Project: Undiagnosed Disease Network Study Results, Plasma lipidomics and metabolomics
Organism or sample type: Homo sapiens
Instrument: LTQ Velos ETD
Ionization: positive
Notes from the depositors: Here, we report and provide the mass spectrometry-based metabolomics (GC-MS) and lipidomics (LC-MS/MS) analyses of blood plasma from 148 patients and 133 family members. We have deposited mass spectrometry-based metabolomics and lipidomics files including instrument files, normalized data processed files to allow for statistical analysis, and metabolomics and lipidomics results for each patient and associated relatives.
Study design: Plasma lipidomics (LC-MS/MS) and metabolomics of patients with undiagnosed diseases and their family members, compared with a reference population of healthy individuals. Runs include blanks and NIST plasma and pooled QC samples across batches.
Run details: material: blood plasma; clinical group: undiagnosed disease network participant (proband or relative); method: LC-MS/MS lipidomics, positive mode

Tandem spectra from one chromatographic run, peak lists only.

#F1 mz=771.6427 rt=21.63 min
peak_list <- data.frame(mass_to_charge = c(184.076, 711.662, 712.620, 753.744),
  y = c(999, 200, 52, 142))

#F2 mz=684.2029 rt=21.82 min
peak_list <- data.frame(mass_to_charge = c(147.066, 149.045, 167.055, 207.033, 221.085, 223.064, 225.043, 239.095, 266.284, 266.999, 281.051, 285.010, 299.062, 341.018, 355.070, 359.029, 400.985, 415.037, 418.996, 429.089, 475.003),
  y = c(71, 282, 40, 88, 445, 64, 278, 160, 90, 94, 169, 183, 124, 999, 667, 800, 168, 34, 53, 423, 77))

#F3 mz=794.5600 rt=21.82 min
peak_list <- data.frame(mass_to_charge = c(95.085, 146.982, 164.008, 184.074, 341.306, 356.295, 589.555, 611.539, 630.553, 652.534, 653.550, 734.520, 735.529),
  y = c(32, 99, 58, 519, 50, 32, 40, 39, 34, 78, 999, 111, 175))

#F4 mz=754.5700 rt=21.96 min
peak_list <- data.frame(mass_to_charge = c(361.337, 362.325, 363.317, 392.394, 393.346, 394.312, 735.686, 736.716),
  y = c(135, 229, 146, 704, 999, 520, 68, 355))

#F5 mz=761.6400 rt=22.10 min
peak_list <- data.frame(mass_to_charge = c(184.068, 185.046, 186.089, 742.871, 743.709),
  y = c(999, 279, 112, 34, 174))

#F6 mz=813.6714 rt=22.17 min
peak_list <- data.frame(mass_to_charge = c(184.071, 185.056, 186.048, 753.667, 754.608, 755.643, 795.724, 796.756),
  y = c(999, 171, 69, 47, 223, 41, 154, 31))

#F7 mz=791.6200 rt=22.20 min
peak_list <- data.frame(mass_to_charge = c(125.000, 184.074, 185.077, 186.078),
  y = c(40, 999, 287, 180))

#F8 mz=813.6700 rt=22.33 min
peak_list <- data.frame(mass_to_charge = c(184.055, 185.066, 186.164, 794.747, 795.777),
  y = c(999, 269, 50, 114, 175))

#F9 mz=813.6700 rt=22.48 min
peak_list <- data.frame(mass_to_charge = c(184.012, 185.048, 186.172, 753.566, 754.570, 794.685, 795.729),
  y = c(999, 218, 48, 62, 37, 69, 212))

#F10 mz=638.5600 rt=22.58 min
peak_list <- data.frame(mass_to_charge = c(337.280, 338.336, 339.328, 340.315, 341.324, 603.611, 620.824, 621.615),
  y = c(66, 155, 146, 159, 111, 962, 94, 999))

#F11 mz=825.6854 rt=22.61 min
peak_list <- data.frame(mass_to_charge = c(184.060, 765.634, 766.620, 795.576, 796.419, 807.747),
  y = c(999, 71, 201, 37, 31, 223))

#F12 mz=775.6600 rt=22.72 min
peak_list <- data.frame(mass_to_charge = c(184.063, 185.073, 186.087, 756.777, 757.824),
  y = c(999, 211, 56, 129, 106))

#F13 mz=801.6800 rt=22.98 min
peak_list <- data.frame(mass_to_charge = c(184.068, 185.050, 186.009, 782.781, 783.769),
  y = c(999, 173, 36, 94, 137))

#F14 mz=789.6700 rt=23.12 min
peak_list <- data.frame(mass_to_charge = c(184.057, 185.063, 186.040, 643.661, 664.643, 665.651, 770.734, 771.720),
  y = c(999, 192, 44, 67, 57, 165, 76, 103))

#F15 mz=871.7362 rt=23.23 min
peak_list <- data.frame(mass_to_charge = c(633.451, 687.755, 688.671, 689.606, 812.584, 813.757, 841.761, 854.354),
  y = c(61, 107, 999, 105, 452, 493, 41, 94))

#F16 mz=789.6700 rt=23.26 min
peak_list <- data.frame(mass_to_charge = c(184.086, 185.047, 770.767, 771.771),
  y = c(999, 172, 176, 67))

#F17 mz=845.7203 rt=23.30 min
peak_list <- data.frame(mass_to_charge = c(104.107, 120.935, 149.172, 156.126, 156.849, 184.073, 185.076, 186.080, 264.268, 349.692, 369.979, 406.206, 430.289, 457.324, 492.291, 520.833, 521.333, 521.829, 572.219, 586.148, 612.609, 613.618, 639.363),
  y = c(102, 41, 44, 41, 46, 999, 75, 43, 90, 42, 51, 47, 46, 42, 88, 81, 175, 176, 43, 48, 206, 96, 54))

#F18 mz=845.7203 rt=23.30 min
peak_list <- data.frame(mass_to_charge = c(184.148, 521.727, 530.161, 531.055, 607.283, 630.672, 631.742, 632.730, 787.041, 806.833, 807.775, 815.954, 816.841, 827.784, 836.484, 837.307),
  y = c(69, 69, 197, 155, 77, 219, 192, 47, 40, 62, 56, 303, 106, 162, 999, 356))

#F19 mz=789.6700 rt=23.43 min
peak_list <- data.frame(mass_to_charge = c(184.054, 185.064, 186.058, 770.700, 771.730),
  y = c(999, 232, 56, 92, 135))

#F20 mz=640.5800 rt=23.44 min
peak_list <- data.frame(mass_to_charge = c(255.233, 283.263, 311.295, 340.292, 341.297, 605.537, 640.586),
  y = c(134, 999, 152, 40, 42, 39, 467))

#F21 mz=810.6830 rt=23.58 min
peak_list <- data.frame(mass_to_charge = c(125.000, 146.982, 184.073, 264.269, 626.584, 627.589, 750.578, 751.581),
  y = c(31, 81, 999, 36, 232, 310, 91, 110))

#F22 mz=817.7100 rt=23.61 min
peak_list <- data.frame(mass_to_charge = c(184.057, 185.057, 186.065, 799.830),
  y = c(999, 262, 80, 116))

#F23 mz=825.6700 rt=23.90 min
peak_list <- data.frame(mass_to_charge = c(146.982, 640.600, 641.605, 642.608, 765.597, 766.599, 825.677),
  y = c(78, 74, 285, 705, 266, 999, 233))

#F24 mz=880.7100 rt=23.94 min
peak_list <- data.frame(mass_to_charge = c(184.079, 185.066, 186.018, 593.592),
  y = c(999, 199, 47, 34))

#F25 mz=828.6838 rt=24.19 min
peak_list <- data.frame(mass_to_charge = c(184.054, 768.709, 769.700, 798.569, 799.439, 810.800),
  y = c(999, 95, 61, 69, 190, 36))

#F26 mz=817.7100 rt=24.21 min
peak_list <- data.frame(mass_to_charge = c(184.044, 185.065, 186.047, 799.754),
  y = c(999, 272, 85, 266))

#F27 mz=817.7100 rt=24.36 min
peak_list <- data.frame(mass_to_charge = c(184.066, 185.058, 186.063, 799.759),
  y = c(999, 274, 92, 246))

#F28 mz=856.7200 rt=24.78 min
peak_list <- data.frame(mass_to_charge = c(184.042, 592.569, 796.705, 797.656, 838.891),
  y = c(999, 31, 54, 41, 34))

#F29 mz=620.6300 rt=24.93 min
peak_list <- data.frame(mass_to_charge = c(250.254, 251.257, 252.270, 253.273, 264.269, 265.272, 266.284, 282.280, 283.283, 284.296, 354.374, 355.377, 601.612, 602.624, 620.624),
  y = c(116, 104, 145, 130, 999, 965, 435, 242, 235, 65, 200, 44, 47, 221, 37))

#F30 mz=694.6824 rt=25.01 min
peak_list <- data.frame(mass_to_charge = c(309.287, 310.359, 311.263, 351.165, 385.441, 395.353, 397.361, 423.376, 463.405, 507.297, 520.372, 563.388, 564.352, 565.487, 591.344, 607.384, 617.641, 618.696, 620.513, 633.474, 634.470, 635.461, 636.655, 650.708, 658.560, 659.625, 676.623, 677.619, 685.799),
  y = c(391, 45, 458, 32, 38, 42, 43, 45, 30, 34, 33, 35, 36, 45, 32, 32, 32, 115, 41, 31, 151, 46, 406, 47, 83, 90, 999, 226, 115))
